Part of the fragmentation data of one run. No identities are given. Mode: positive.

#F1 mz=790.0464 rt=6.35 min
184.0727:15 185.0782:3 369.3513:16 370.3557:19 371.3711:2 478.3317:11 502.3287:7 526.3306:7 527.3443:3 605.5503:3 661.4160:2 661.9301:4 754.5722:4 755.5737:4 758.5685:5 759.5942:2 760.5746:6 761.5809:3 772.6020:2 785.5758:5 786.5831:5 790.0483:100

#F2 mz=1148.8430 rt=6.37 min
184.0723:5 746.5677:6 758.5695:100 759.5713:17 780.5471:9 782.5705:8 784.5875:11 785.5918:5 1148.8363:23

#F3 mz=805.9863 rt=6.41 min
184.0732:54 185.0758:5 370.3535:3 622.4887:3 623.5040:7 747.4931:8 747.5737:6 758.5724:4 759.5729:4 784.5823:89 785.5894:100 786.5910:26

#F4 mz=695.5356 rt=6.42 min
184.0747:3 327.1987:3 369.3520:6 370.3579:4 580.5386:100 635.5006:11 677.5413:3 677.5646:5 678.4435:4

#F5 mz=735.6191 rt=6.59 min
124.9996:4 184.0734:100 185.0764:28 733.2101:7

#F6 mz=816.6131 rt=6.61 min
184.0734:36 369.3529:18 383.3658:4 397.3852:7 478.3292:6 503.3779:4 525.3600:6 573.4852:5 580.5399:4 645.4163:3 697.4828:7 756.5487:80 757.5025:4 758.5695:100 763.5895:10 781.5913:21 797.5876:3 799.5969:9

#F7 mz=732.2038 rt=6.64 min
184.0734:100 185.0767:9 364.2099:4 369.3509:8 714.5347:4 715.5281:5

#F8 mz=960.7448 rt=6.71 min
277.2203:3 293.2088:5 391.2830:6 491.3721:2 574.4838:2 589.4824:3 615.4963:7 631.4839:8 631.5064:5 643.4598:15 669.4807:3 760.5697:4 783.5640:3 785.6018:4 801.5728:7 807.6072:4 825.6235:4 889.6910:11 907.6941:30 925.7087:23 943.6971:5 960.7447:100

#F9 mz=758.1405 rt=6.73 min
184.0726:100 369.3506:8 370.3546:14

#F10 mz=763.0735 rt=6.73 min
124.9993:4 184.0731:100 185.0759:31 186.0770:14 760.1422:3

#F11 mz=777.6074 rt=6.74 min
184.0725:18 369.3464:7 370.3578:5 742.5673:9 760.5820:100 761.5866:5 777.5958:96

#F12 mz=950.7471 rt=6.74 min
293.2125:38 369.3518:17 529.3828:19 559.3396:16 587.4702:26 589.4822:29 605.4740:100 617.5040:16 659.4598:30 775.5697:21 810.5977:16 834.6016:30 835.5751:22 835.6132:51 879.7435:93 881.6650:20 881.6860:22 883.6976:20 897.6982:43 915.6732:22 915.7182:41 933.7757:31

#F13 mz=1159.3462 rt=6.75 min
184.0736:5 760.5840:46 761.5878:54 762.5914:36 763.5939:11 764.5931:3 779.5571:3 780.0645:2 786.5909:2 798.6006:3 834.5943:2 1159.3485:100

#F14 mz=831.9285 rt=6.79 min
184.0733:42 185.0760:4 810.6001:89 811.6047:100 812.6080:22

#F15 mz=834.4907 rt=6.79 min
125.0001:5 184.0732:100 524.3718:5 831.9233:21

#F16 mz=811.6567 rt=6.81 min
125.0008:8 184.0738:100 184.9628:4 185.0765:42 524.3708:3 525.3744:5 808.9987:24

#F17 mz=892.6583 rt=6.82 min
184.0739:10 391.2857:9 832.5634:4 834.5974:100 874.6653:7 892.6548:44

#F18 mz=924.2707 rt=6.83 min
223.0653:2 281.0532:5 297.0803:5 299.0681:2 341.0181:5 355.0717:25 369.3599:2 371.1016:23 415.0352:5 429.0960:22 445.1177:17 503.1035:4 519.1414:5 579.5186:3 640.2781:3 810.5984:2 832.5884:1 837.6186:3 864.5391:2 889.2277:9 889.2624:2 924.2687:100

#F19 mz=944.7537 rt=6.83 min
573.4888:3 597.4841:3 611.4694:6 613.4893:4 617.4764:3 629.4753:4 635.4672:6 723.5523:4 737.6055:3 767.5923:5 777.6011:16 786.5878:4 791.6109:18 809.6264:7 873.6884:29 884.5660:24 891.7059:100 909.7157:20 944.7509:68

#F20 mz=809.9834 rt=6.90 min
124.9999:4 184.0731:100 786.5976:3 807.9915:8

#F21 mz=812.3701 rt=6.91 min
124.9996:5 184.0729:100 185.0759:45 186.0772:18 809.9912:13

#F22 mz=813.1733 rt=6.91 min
124.9996:4 184.0734:100 185.0761:27 186.0775:13

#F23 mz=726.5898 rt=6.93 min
313.2775:6 337.2610:3 339.2901:14 363.2896:3 369.3517:14 427.3005:39 453.3200:32 547.4853:4 577.5165:100 585.5116:4 585.5295:7 709.4827:5 726.5897:86

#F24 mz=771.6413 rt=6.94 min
147.1156:3 161.1333:3 184.0730:44 349.2008:3 367.2110:4 368.3412:3 369.3509:81 370.3549:100 718.5398:4 736.5635:9 754.5636:5

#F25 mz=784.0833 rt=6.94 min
124.9983:4 184.0729:100 185.0771:8 243.2133:5 369.3529:67 381.1884:7 383.3705:5 748.5797:4 749.5424:6 749.5758:4 762.6047:3 763.5974:4

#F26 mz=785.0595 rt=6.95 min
125.0015:5 135.1172:3 184.0731:100 185.0761:7 257.2282:4 363.1831:6 369.3512:98 370.3545:20 381.1907:15 383.3714:8 397.3787:3 749.4998:4 749.5669:4 750.5335:3 760.6046:5 767.5636:3 782.0178:4 782.5679:5

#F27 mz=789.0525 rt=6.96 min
125.0001:4 184.0737:100 185.0766:32 186.0780:12 786.0726:4

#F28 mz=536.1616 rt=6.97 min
147.0652:8 149.0451:5 221.0854:6 223.0657:4 265.0183:2 281.0526:71 299.0629:15 326.9670:12 341.0195:10 359.0294:3 415.0361:24 503.1062:33 519.1380:24 536.1645:100

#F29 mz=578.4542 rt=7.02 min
112.0406:2 121.1075:2 149.1353:2 161.1309:2 210.1118:22 243.2101:2 257.2333:2 261.2639:2 273.2525:1 287.2762:2 369.3518:44 370.3559:3 561.4434:4 578.4567:100

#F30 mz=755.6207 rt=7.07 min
147.1167:3 161.1317:4 315.1963:4 333.2061:8 334.2101:7 351.2168:8 352.2184:7 369.2277:3 369.3520:79 370.3557:100 684.5492:4 702.5508:11 720.5641:68 738.5747:16

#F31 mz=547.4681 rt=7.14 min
57.0726:1 67.0602:2 95.0870:1 121.1051:5 133.1055:2 221.1283:1 249.1989:2 277.1711:3 277.1830:1 277.2048:1 305.1399:5 370.3452:1 370.3579:4 371.3737:3 372.3593:11 428.3054:2 450.4307:1 529.4641:13 530.3790:3 547.4705:100

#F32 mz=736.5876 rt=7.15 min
161.1315:3 243.2128:4 315.1949:7 333.2059:11 351.2151:5 367.3354:15 369.3517:100 370.3567:13 383.3296:6 683.5375:13 701.5479:24 718.5735:6 719.5577:13 736.5789:92

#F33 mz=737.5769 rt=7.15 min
147.1171:4 161.1312:5 239.1285:4 273.2560:3 315.1954:9 316.1967:5 333.2093:17 334.2051:5 351.2161:7 367.3372:10 368.3405:12 369.2259:15 369.3503:100 370.3547:70 383.3271:7 384.3397:6 684.5363:10 702.5523:21 702.5753:5 719.5545:26 720.5646:20 737.5830:98

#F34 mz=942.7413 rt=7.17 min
264.2691:12 516.5140:5 534.5227:100 552.5334:48 573.4890:5 589.4887:3 597.4825:3 599.5045:4 613.4876:13 615.4991:4 625.4226:5 627.4610:8 629.4686:4 631.4995:5 785.6032:4 807.6153:5 824.6284:4 825.6230:4 871.6855:4 889.6935:46 907.7000:53 925.6861:6

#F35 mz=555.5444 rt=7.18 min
253.2736:5 264.2701:14 265.2726:33 266.2744:26 267.2811:11 283.2802:4 284.2890:3 370.3563:11 519.5213:8 535.5238:8 537.5345:100 555.5515:17

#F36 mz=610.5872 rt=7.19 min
59.0629:19 161.1307:1 217.1900:1 243.2135:2 264.2685:2 312.2606:3 338.2811:2 339.2854:2 355.0736:1 369.3503:36 534.5269:5 552.5229:2 573.4968:1 575.4955:11 593.4559:2 593.5117:2 610.5855:100

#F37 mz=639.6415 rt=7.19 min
88.1134:50 135.1171:2 264.2695:9 282.2711:3 369.3547:3 370.3558:15 440.2047:5 510.1869:6 510.2832:8 534.5247:29 534.5448:3 552.5300:12 552.5497:4 566.2449:6 566.3449:5 566.3779:6 622.3140:19 622.3928:10 622.4183:21 622.4494:6 622.5762:2 639.6454:100

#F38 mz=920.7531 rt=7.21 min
467.3737:4 529.3864:6 534.5264:8 573.4836:5 589.4799:5 591.4873:4 611.4666:13 628.4656:4 629.4728:10 727.5900:6 743.5782:4 745.5941:4 753.6017:19 767.6160:26 785.6233:16 849.6930:20 860.5662:32 867.7048:93 885.7072:34 902.7359:4 902.8687:4 920.7496:100

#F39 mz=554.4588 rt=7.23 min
264.2683:22 265.2726:37 266.2752:17 283.2829:5 284.2860:3 369.3513:10 518.5198:9 534.5212:3 536.5311:100

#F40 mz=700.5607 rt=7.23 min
175.1524:8 281.0602:11 295.1767:6 297.2025:6 331.1889:21 332.1973:40 367.3353:14 369.3537:100 370.3528:96 371.0954:5 371.3469:9 383.3259:38 384.3434:5 409.2793:15 523.4872:8 537.4843:8 605.4328:7 622.4789:16 665.5117:9 665.5496:5 682.5634:9 683.5461:14

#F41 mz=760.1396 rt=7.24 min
184.0734:100 185.0782:3

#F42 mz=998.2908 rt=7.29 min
223.0614:1 267.0036:1 281.0474:2 281.0574:1 299.0582:1 341.0148:3 355.0687:14 359.0327:1 371.1016:14 415.0361:1 429.0882:11 445.1187:8 503.1055:5 519.1412:2 575.5039:2 599.5082:1 927.7268:1 945.7336:1 963.2458:9 963.6979:1 981.6412:1 998.2806:100

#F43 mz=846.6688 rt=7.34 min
184.0731:11 575.5032:4 788.6157:100

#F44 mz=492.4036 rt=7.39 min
102.1289:100 165.0552:4 251.0408:9 307.1111:8 363.1727:32 411.1058:3 419.2437:23 475.2922:36 475.3265:10 475.4419:5 492.4102:31

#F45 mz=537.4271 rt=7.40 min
147.1162:4 161.1299:5 217.1901:4 281.0509:4 282.2820:3 368.1798:5 369.3523:100 535.6909:4

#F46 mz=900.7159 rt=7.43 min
545.4584:2 571.4750:6 575.5060:4 577.5265:2 585.4481:2 587.4645:6 591.4376:3 603.4169:2 605.4733:2 611.4681:5 619.4764:3 637.4747:2 813.6288:3 813.6641:2 847.6796:50 865.6314:2 865.6842:30 882.7015:5 883.7036:4 900.7040:100

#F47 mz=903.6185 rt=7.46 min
219.1727:16 362.1642:3 564.3540:4 576.4935:4 580.3491:4 594.4760:3 614.4876:4 686.3770:5 743.4498:7 768.6310:5 799.5126:29 816.6408:4 843.5569:3 850.6982:100 868.6991:13 885.7008:4 886.6612:7 886.7068:4 903.6250:29

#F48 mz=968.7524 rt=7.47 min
293.2108:2 313.2773:2 573.4930:2 575.5015:9 589.4813:2 599.5078:1 605.4692:1 615.4958:2 623.5034:2 631.4968:4 635.4681:2 651.4668:3 659.4717:3 677.4745:5 807.6129:2 833.6376:2 897.7001:5 915.7068:26 933.7192:25 950.7155:2 951.7192:4 968.7456:100

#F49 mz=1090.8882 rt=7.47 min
369.3518:100 537.4347:9 540.4414:3 554.4561:86

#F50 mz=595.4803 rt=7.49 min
59.0630:26 59.0701:20 147.1163:3 149.1299:4 225.1585:11 369.3427:35 370.3409:7 396.3637:4 535.4094:13 595.4889:100

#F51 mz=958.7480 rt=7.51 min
183.1007:18 369.3507:100 391.2887:5 551.4448:32 568.4738:51 575.5073:20 577.5113:4 589.4859:3 649.4421:4 667.4520:5 887.7003:4 905.6913:17 905.7414:3 923.6954:27 940.7101:8 941.6995:6

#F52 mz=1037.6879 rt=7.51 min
219.1742:31 325.1819:9 381.2478:8 480.2496:9 550.3334:14 566.3193:21 577.5143:18 578.5146:17 728.4282:21 766.4749:22 778.4189:8 834.4431:10 916.5674:9 916.5943:15 946.5914:25 966.6826:11 984.6138:7 1002.6625:100 1002.7368:13 1020.6200:13 1020.6561:42 1020.7155:12

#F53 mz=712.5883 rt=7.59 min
291.1978:3 293.2102:7 309.2051:9 367.3350:12 369.3513:100 575.5032:3 659.5374:5 677.5462:25 695.5642:10 712.5821:62

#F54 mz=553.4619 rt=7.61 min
149.1369:4 161.1322:6 243.2140:3 259.2429:8 264.2677:5 265.2682:8 369.3512:100 371.3487:10 497.2713:4 535.4401:4 535.5278:12

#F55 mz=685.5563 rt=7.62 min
317.2130:5 339.2947:3 369.3502:27 383.3303:100 439.2093:5 495.2663:6 551.3299:7 607.3909:4 650.5198:7 667.5389:4 668.5404:3 685.5530:67

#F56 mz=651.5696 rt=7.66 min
59.0627:22 369.3556:15 370.3575:8 491.4069:1 634.4871:7 651.5656:100

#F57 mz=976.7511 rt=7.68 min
337.2739:2 391.2911:2 575.5071:9 576.5096:2 577.5176:7 597.4854:3 599.4985:2 601.5163:1 621.4836:3 623.5006:2 685.4682:1 809.6271:2 891.6901:1 905.6904:4 909.7328:2 923.7117:30 923.7829:1 941.7126:13 941.7945:1 959.6935:1 959.7339:3 976.7421:100

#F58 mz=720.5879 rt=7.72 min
317.2109:3 369.3531:100 370.3565:8 575.4977:11 579.5331:13 667.5457:17 685.5572:10 720.5834:67

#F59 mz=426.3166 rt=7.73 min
162.9473:15 180.9537:8 184.0794:2 240.0299:1 264.2659:23 307.2073:3 314.1903:3 409.4437:5 417.3128:10 426.3203:100

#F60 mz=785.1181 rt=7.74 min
175.1460:8 184.0725:96 199.1564:8 233.2206:18 313.2678:21 369.3517:100 398.3781:47 464.3344:13 490.3650:7 577.5377:49 643.5874:15 767.5764:89

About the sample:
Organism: Rattus norvegicus
Study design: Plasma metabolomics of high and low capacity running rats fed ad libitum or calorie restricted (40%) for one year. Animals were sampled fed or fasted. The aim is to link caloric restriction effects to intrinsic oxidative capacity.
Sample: feeding state: Fed; genotype: high capacity runner; material: plasma; time: 52 weeks of diet; treatment: ad libitum feeding; method: reversed phase LC-QTOF
Project: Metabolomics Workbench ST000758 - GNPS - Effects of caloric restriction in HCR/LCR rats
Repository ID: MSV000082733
